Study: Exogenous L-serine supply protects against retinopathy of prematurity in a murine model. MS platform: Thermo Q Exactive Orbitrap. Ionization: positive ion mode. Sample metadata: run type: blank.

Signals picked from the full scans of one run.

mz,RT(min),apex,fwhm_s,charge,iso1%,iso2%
185.1168,16.91,5.9e3,33,-,-,-
138.9507,16.91,5.7e3,26,-,-,-
100.0396,16.91,5.6e3,35,-,-,-
310.1308,16.93,2.2e4,694,-,-,-
130.0498,16.93,1.4e4,41,-,-,-
166.0859,16.93,1.4e4,41,-,-,-
177.1270,16.93,7.2e3,57,-,-,-
187.1436,16.93,7.0e3,141,-,-,-
206.1017,16.93,5.7e3,23,-,-,-
304.1234,16.95,3.2e4,42,-,-,-
148.0601,16.95,3.2e4,35,-,-,-
198.9875,16.95,2.4e4,381,-,-,-
372.1496,16.95,2.0e4,37,-,-,-
204.0138,16.95,9.2e3,38,-,-,-
73.0766,16.95,7.8e3,96,-,-,-
144.9500,16.97,2.4e4,26,-,-,-
74.0853,16.97,9.8e3,78,-,-,-
203.1385,16.97,7.9e3,92,-,-,-
78.3371,16.97,7.1e3,71,-,-,-
78.9848,17.00,7.3e3,384,-,-,-
330.1026,17.02,6.7e3,33,-,-,-
304.2474,17.02,6.2e3,99,-,-,-
136.0754,17.02,6.0e3,15,-,-,-
204.0432,17.04,7.7e3,128,-,-,-
105.0742,17.04,7.7e3,118,-,-,-
173.0805,17.04,7.4e3,168,-,-,-
273.0600,17.04,6.6e3,10,-,-,-
98.0604,17.04,6.2e3,46,-,-,-
293.1154,17.04,6.0e3,15,-,-,-
88.4351,17.04,5.9e3,133,-,-,-
200.0579,17.04,5.8e3,77,-,-,-
203.0060,17.04,5.6e3,15,-,-,-
148.0965,17.09,6.4e3,68,-,-,-
111.0806,17.09,6.0e3,56,-,-,-
175.9716,17.09,5.8e3,41,-,-,-
105.9536,17.13,4.1e4,260,-,-,-
243.2061,17.13,6.9e3,79,-,-,-
142.0510,17.13,5.8e3,7,-,-,-
299.2573,17.13,5.8e3,38,-,-,-
113.0540,17.16,6.6e3,53,-,-,-
136.9496,17.20,6.0e3,7,-,-,-
219.8985,17.20,5.8e3,15,-,-,-
213.1591,17.23,6.7e3,15,-,-,-
336.9141,17.25,3.3e4,15,-,-,-
319.8877,17.25,1.4e4,12,-,-,-
341.8694,17.25,1.3e4,10,-,-,-
194.1018,17.25,6.6e3,15,-,-,-
98.0604,17.25,5.7e3,22,-,-,-
173.1281,17.27,6.0e3,10,-,-,-
258.9749,17.29,7.2e3,42,-,-,-
210.8982,17.29,6.3e3,44,-,-,-
218.1493,17.29,6.2e3,52,-,-,-
227.1131,17.29,6.0e3,23,-,-,-
78.3368,17.29,5.6e3,25,-,-,-
91.0951,17.32,7.0e3,41,-,-,-
183.1011,17.32,6.2e3,8,-,-,-
167.0366,17.32,5.6e3,22,-,-,-
236.8986,17.34,6.5e3,55,-,-,-
115.0867,17.36,7.6e3,128,-,-,-
192.1589,17.36,6.7e3,62,-,-,-
81.0704,17.36,6.3e3,123,-,-,-
416.3725,17.36,6.3e3,21,-,-,-
145.0135,17.39,2.6e4,45,-,-,-
74.1085,17.39,1.1e4,73,-,-,-
244.0921,17.39,6.1e3,34,-,-,-
142.0513,17.39,5.9e3,28,-,-,-
141.0656,17.39,5.6e3,21,-,-,-
198.9428,17.41,1.6e4,194,-,-,-
304.2474,17.41,7.6e3,8,-,-,-
158.1172,17.41,7.3e3,180,-,-,-
219.8985,17.41,6.1e3,11,-,-,-
278.9745,17.41,5.7e3,8,-,-,-
124.1120,17.43,6.8e3,44,-,-,-
126.1276,17.43,6.1e3,55,-,-,-
247.1079,17.46,5.1e4,94,-,-,-
101.9845,17.46,6.0e3,30,-,-,-
113.0540,17.48,6.7e3,113,-,-,-
391.9596,17.50,9.5e3,200,-,-,-
137.1071,17.50,7.3e3,132,-,-,-
94.0655,17.50,6.1e3,57,-,-,-
134.0810,17.50,5.8e3,36,-,-,-
159.1124,17.52,6.8e3,11,-,-,-
114.1111,17.55,5.8e3,34,-,-,-
84.4298,17.57,6.7e3,45,-,-,-
276.9200,17.62,1.6e4,171,-,-,-
96.0115,17.62,1.1e4,277,-,-,-
298.9019,17.64,1.1e4,249,-,-,-
164.1278,17.66,4.2e4,18,-,-,-
134.1173,17.66,1.7e4,19,-,-,-
188.1752,17.66,6.4e3,70,-,-,-
224.9875,17.71,7.8e3,26,-,-,-
246.1553,17.73,8.7e3,96,-,-,-
259.9496,17.73,6.5e3,50,-,-,-
221.7493,17.73,5.9e3,198,-,-,-
83.0496,17.73,5.7e3,37,-,-,-
255.0967,17.75,1.3e4,21,-,-,-
140.0816,17.75,6.5e3,14,-,-,-
279.2310,17.75,5.9e3,29,-,-,-
97.0400,17.78,6.2e3,70,-,-,-
123.0553,17.80,2.2e4,36,-,-,-
225.0976,17.80,1.7e4,500,-,-,-
439.1413,17.80,8.7e3,191,-,-,-
164.9296,17.80,8.3e3,38,-,-,-
313.9118,17.80,6.7e3,23,-,-,-
191.1102,17.80,6.6e3,33,-,-,-
112.0871,17.80,5.9e3,18,-,-,-
220.9247,17.82,2.9e4,267,-,-,-
359.0245,17.82,1.3e4,190,-,-,-
227.1132,17.82,6.4e3,55,-,-,-
258.9749,17.82,5.9e3,36,-,-,-
104.0371,17.82,5.7e3,43,-,-,-
121.0145,17.82,5.7e3,26,-,-,-
112.0758,17.84,6.9e3,112,-,-,-
78.3369,17.84,6.6e3,26,-,-,-
235.1685,17.84,6.2e3,19,-,-,-
347.1440,17.84,6.0e3,14,-,-,-
197.0079,17.84,5.7e3,57,-,-,-
75.0558,17.87,8.0e3,96,-,-,-
169.1331,17.87,6.7e3,162,-,-,-
156.1015,17.89,8.1e3,128,-,-,-
110.0602,17.89,5.7e3,158,-,-,-
154.1334,17.91,6.2e3,34,-,-,-
148.0964,17.94,6.0e3,18,-,-,-
226.0910,17.96,1.0e4,260,-,-,-
115.0755,17.96,7.4e3,403,-,-,-
264.0365,17.98,1.1e4,189,-,-,-
198.9703,17.98,7.0e3,37,-,-,-
78.3366,17.98,6.6e3,84,-,-,-
177.1269,17.98,6.2e3,44,-,-,-
150.1121,17.98,5.7e3,36,-,-,-
145.0138,18.01,2.4e4,22,-,-,-
173.0804,18.01,6.5e3,92,-,-,-
190.0503,18.03,1.6e4,258,-,-,-
278.9941,18.05,9.2e3,189,-,-,-
159.0468,18.05,6.5e3,50,-,-,-
192.1589,18.05,5.9e3,34,-,-,-
225.0534,18.07,6.0e3,57,-,-,-
132.0474,18.10,8.5e3,377,-,-,-
97.0400,18.10,6.1e3,73,-,-,-
210.8982,18.10,5.9e3,21,-,-,-
73.0766,18.12,5.9e3,23,-,-,-
190.1262,18.12,5.8e3,21,-,-,-
195.9678,18.14,5.8e3,10,-,-,-
137.0707,18.17,4.1e4,21,-,-,-
265.1109,18.17,7.7e3,47,-,-,-
84.4305,18.17,6.3e3,36,-,-,-
243.2060,18.17,5.9e3,44,-,-,-
152.0914,18.19,4.3e4,132,-,-,-
316.9778,18.19,3.3e4,216,-,-,-
298.0208,18.19,6.1e3,174,-,-,-
110.0602,18.19,5.8e3,17,-,-,-
200.0044,18.19,5.7e3,29,-,-,-
122.0713,18.21,8.6e3,117,-,-,-
173.1281,18.21,6.5e3,28,-,-,-
134.0810,18.21,6.2e3,29,-,-,-
293.0623,18.21,6.1e3,21,-,-,-
112.0952,18.26,6.0e3,30,-,-,-
131.1177,18.28,7.5e3,108,-,-,-
101.9845,18.28,6.1e3,40,-,-,-
145.1081,18.30,1.3e4,15,-,-,-
365.1044,18.30,1.1e4,193,-,-,-
107.0857,18.30,6.1e3,21,-,-,-
307.0266,18.33,3.6e4,256,-,-,-
396.9150,18.33,1.2e4,96,-,-,-
122.0080,18.33,1.0e4,144,-,-,-
313.2840,18.33,6.1e3,27,-,-,-
322.8252,18.33,5.8e3,10,-,-,-
240.9896,18.35,8.1e3,197,-,-,-
304.2473,18.35,6.5e3,116,-,-,-
303.0305,18.35,6.3e3,56,-,-,-
356.2900,18.35,5.6e3,18,-,-,-
150.0264,18.35,5.6e3,29,-,-,-
282.0510,18.37,1.3e4,161,-,-,-
240.0710,18.37,7.4e3,30,-,-,-
218.1493,18.37,6.0e3,23,-,-,-
74.1085,18.40,9.2e3,50,-,-,-
379.2370,18.40,7.2e3,51,-,-,-
230.0492,18.44,2.3e4,255,-,-,-
204.0432,18.49,6.0e3,33,-,-,-
73.0766,18.49,5.7e3,7,-,-,-
81.0704,18.51,6.1e3,5,-,-,-
319.0080,18.53,9.6e3,197,-,-,-
219.8986,18.53,6.3e3,23,-,-,-
150.0546,18.56,6.3e3,19,-,-,-
142.0511,18.65,6.1e3,19,-,-,-
353.9043,18.65,5.7e3,12,-,-,-
170.9249,18.65,5.7e3,41,-,-,-
274.9308,18.67,1.6e4,189,-,-,-
240.0040,18.67,1.4e4,156,-,-,-
264.0403,18.67,6.6e3,117,-,-,-
134.0810,18.67,6.0e3,55,-,-,-
145.0140,18.69,2.1e4,14,-,-,-
258.9749,18.69,7.7e3,88,-,-,-
241.0047,18.69,6.7e3,41,-,-,-
191.1101,18.69,5.9e3,11,-,-,-
126.1025,18.72,1.3e4,32,-,-,-
200.1832,18.72,6.2e3,140,-,-,-
157.0281,18.74,1.1e4,228,-,-,-
190.1261,18.74,8.3e3,8,-,-,-
118.0349,18.74,5.6e3,33,-,-,-
